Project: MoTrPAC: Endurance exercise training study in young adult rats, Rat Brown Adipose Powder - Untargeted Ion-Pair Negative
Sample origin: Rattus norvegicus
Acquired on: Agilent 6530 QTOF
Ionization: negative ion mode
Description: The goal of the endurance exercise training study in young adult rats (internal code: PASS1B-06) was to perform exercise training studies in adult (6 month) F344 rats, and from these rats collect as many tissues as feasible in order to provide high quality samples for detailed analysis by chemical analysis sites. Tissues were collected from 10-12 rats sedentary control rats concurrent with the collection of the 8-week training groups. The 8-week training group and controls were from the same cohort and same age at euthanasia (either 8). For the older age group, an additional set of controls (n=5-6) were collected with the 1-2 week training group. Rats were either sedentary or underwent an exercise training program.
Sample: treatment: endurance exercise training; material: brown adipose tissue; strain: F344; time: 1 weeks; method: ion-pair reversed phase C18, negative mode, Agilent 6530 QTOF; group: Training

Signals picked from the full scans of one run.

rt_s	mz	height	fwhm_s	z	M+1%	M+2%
984	665.095	2.1e3	84	1	27	-
985	444.318	3.0e3	5	-	-	-
985	708.329	2.4e3	7	-	-	-
986	443.247	3.5e3	6	1	29	-
986	684.346	3.4e3	7	-	-	-
987	596.393	6.8e3	7	1	33	-
987	600.372	5.7e3	7	1	25	-
987	386.328	5.0e3	6	-	-	-
987	389.266	4.6e3	7	-	-	-
987	392.242	4.3e3	6	-	-	-
987	410.162	3.4e3	84	-	-	-
987	854.301	3.1e3	8	1	43	-
987	939.280	2.2e3	6	1	43	-
987	393.246	2.0e3	5	-	-	-
987	769.323	2.0e3	7	-	-	-
988	467.287	3.3e3	7	-	-	-
988	399.322	2.3e3	50	-	-	-
988	759.570	2.2e3	10	-	-	-
989	63.993	3.5e3	38	-	-	-
990	861.502	3.5e3	4	-	-	-
990	357.280	3.2e3	9	-	-	-
990	387.027	2.0e3	27	-	-	-
991	867.538	3.7e3	11	-	-	-
991	862.509	3.1e3	4	-	-	-
991	481.124	2.9e3	86	-	-	-
991	580.117	2.5e3	49	-	-	-
992	354.226	2.3e3	6	-	-	-
993	351.253	2.2e3	6	-	-	-
994	736.057	2.8e3	41	-	-	-
995	445.368	2.8e3	5	-	-	-
996	851.540	8.9e3	28	1	39	16
996	571.372	3.7e3	8	1	40	-
996	494.328	3.2e3	9	1	33	-
996	772.513	2.9e3	13	1	48	-
997	459.330	4.1e3	7	1	33	-
997	748.486	3.6e3	10	1	50	-
997	716.459	2.4e3	10	1	44	-
997	568.397	2.1e3	7	-	-	-
998	763.581	5.2e3	8	-	-	-
998	848.559	2.9e3	16	-	-	-
999	295.264	8.0e3	7	1	21	-
1000	572.312	2.9e3	8	1	46	29
1000	313.170	2.8e3	13	-	-	-
1006	848.534	4.2e3	12	-	-	-
1007	544.280	5.5e3	62	1	40	22
1009	333.280	4.3e3	6	1	26	-
1010	721.314	8.9e3	5	1	44	12
1010	891.270	6.2e3	7	1	37	-
1010	1146.202	3.9e3	6	1	40	-
1011	806.292	7.1e3	7	1	35	19
1011	976.246	5.4e3	6	1	46	-
1011	1061.225	4.3e3	6	1	38	-
1011	633.362	2.6e3	7	-	-	-
1012	877.557	2.6e3	32	-	-	-
1013	494.328	2.5e3	24	-	-	-
1013	369.300	2.4e3	7	-	-	-
1016	577.375	9.5e3	7	1	56	-
1016	613.384	7.6e3	8	-	-	-
1016	610.409	3.0e3	8	1	47	-
1016	662.352	2.4e3	8	1	53	-
1016	832.307	2.0e3	6	-	-	-
1017	846.554	4.6e3	54	-	-	-
1017	484.277	3.5e3	11	1	37	-
1019	1187.428	2.8e3	50	-	-	-
1020	214.181	2.2e3	36	-	-	-
1022	359.296	2.9e3	5	-	-	-
1023	450.245	9.9e3	8	1	27	-
1023	923.507	9.7e3	6	1	56	16
1023	985.831	7.8e3	8	1	58	26
1023	1012.865	3.3e3	9	1	51	-
1023	463.289	3.2e3	7	-	-	-
1023	945.492	3.1e3	6	1	65	-
1023	1030.878	2.6e3	7	-	-	-
1023	535.223	2.0e3	6	-	-	-
1024	447.271	7.2e3	8	1	33	-
1024	465.176	7.0e3	7	1	26	44
1024	453.220	6.3e3	6	1	17	-
1024	671.521	4.9e3	6	1	41	-
1024	613.560	4.7e3	7	1	41	-
1024	674.496	3.4e3	6	-	-	-
1024	983.818	3.2e3	7	1	74	-
1024	532.249	2.8e3	7	-	-	-
1025	953.041	3.3e3	82	-	-	-
1025	1011.860	3.0e3	13	-	-	-
1026	1029.874	3.1e3	8	-	-	-
1026	1103.455	2.2e3	47	-	-	-
1028	572.313	3.6e3	7	1	39	-
1028	593.552	2.7e3	6	-	-	-
1028	833.530	2.3e3	9	-	-	-
1028	878.656	2.1e3	34	-	-	-
1029	615.534	3.3e3	6	1	63	-
1029	564.346	3.0e3	7	1	38	-
1030	977.912	7.0e3	7	1	72	41
1031	836.548	3.8e3	29	-	-	-
1031	605.407	2.3e3	7	-	-	-
1031	491.192	2.1e3	5	-	-	-
1032	668.404	3.4e3	5	-	-	-
1033	817.576	2.1e3	29	-	-	-
1034	835.545	7.2e3	26	-	-	-
1034	920.523	2.3e3	22	1	63	-
1034	383.317	2.1e3	7	-	-	-
1035	1020.492	5.7e3	58	-	-	-
1036	409.312	1.0e4	6	1	32	-
1037	945.489	4.5e3	6	-	-	-
1037	446.331	3.6e3	7	-	-	-
1037	1030.468	2.5e3	7	1	63	-
1038	463.289	9.1e3	8	1	41	-
1038	621.401	6.2e3	6	1	28	-
1038	373.311	5.5e3	6	-	-	-
1038	606.381	4.7e3	6	1	39	-
1038	946.516	2.0e3	6	1	60	-
1039	684.397	8.7e3	6	1	39	-
1039	590.446	2.3e3	6	-	-	-
1040	819.632	2.2e3	19	-	-	-
1040	477.309	2.2e3	11	-	-	-
1041	472.346	6.1e3	6	1	36	-
1041	744.600	2.2e3	13	-	-	-
1042	305.023	2.2e3	14	-	-	-
1043	141.017	5.0e3	29	-	-	-
1043	653.600	2.1e3	37	-	-	-
1044	758.530	2.6e3	13	-	-	-
1044	775.543	2.2e3	7	-	-	-
1045	297.280	9.8e3	7	1	30	-
1045	756.518	4.4e3	17	-	-	-
1045	837.559	2.7e3	29	-	-	-
1045	799.684	2.5e3	23	-	-	-
1046	876.603	2.6e3	11	-	-	-
1047	651.594	8.0e3	27	-	-	-
1047	819.553	6.6e3	49	-	-	-
1047	879.574	6.6e3	10	-	-	-
1047	896.631	2.9e3	28	-	-	-
1048	126.989	2.7e3	57	-	-	-
1049	62.988	3.1e3	32	-	-	-
